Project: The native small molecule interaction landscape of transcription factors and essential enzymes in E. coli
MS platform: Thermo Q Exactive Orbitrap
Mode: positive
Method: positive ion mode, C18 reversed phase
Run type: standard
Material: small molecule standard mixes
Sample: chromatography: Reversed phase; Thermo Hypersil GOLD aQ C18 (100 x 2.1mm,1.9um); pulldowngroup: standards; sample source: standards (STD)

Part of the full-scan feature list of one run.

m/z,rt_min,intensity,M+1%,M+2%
173.962,0.16,5.1e5,-,-
190.873,0.18,9.2e5,-,-
452.772,0.18,8.8e5,11,-
244.867,0.18,5.3e5,-,-
281.887,0.18,4.5e5,-,-
264.873,0.20,1.4e7,5,2
282.883,0.20,6.9e6,6,-
246.862,0.20,4.2e6,4,2
262.878,0.20,1.7e6,-,-
208.883,0.20,1.7e6,-,-
318.792,0.20,1.2e6,7,7
334.836,0.20,1.1e6,7,7
280.888,0.20,9.4e5,-,-
324.876,0.20,9.1e5,9,5
263.876,0.20,7.9e5,-,-
296.899,0.20,7.9e5,8,6
336.803,0.20,7.2e5,7,12
278.888,0.20,7.1e5,11,-
236.878,0.20,7.1e5,-,-
226.894,0.20,6.5e5,-,-
218.868,0.20,6.2e5,-,-
180.888,0.20,5.5e5,-,-
349.811,0.20,5.0e5,17,10
182.902,0.45,6.7e5,-,-
175.119,0.47,3.0e6,7,-
272.855,0.47,1.3e6,-,-
286.870,0.47,6.0e5,-,-
254.844,0.47,5.6e5,-,-
529.135,0.49,6.9e5,-,-
646.255,0.50,1.1e7,29,8
559.096,0.50,2.1e6,22,-
392.861,0.52,2.3e6,12,44
153.511,0.52,4.9e5,-,-
246.931,0.53,1.1e7,3,34
153.010,0.53,7.9e6,-,-
297.963,0.53,4.7e6,-,-
287.978,0.53,4.3e6,7,9
273.962,0.53,3.6e6,4,8
245.009,0.53,3.2e6,5,12
150.951,0.53,3.0e6,2,6
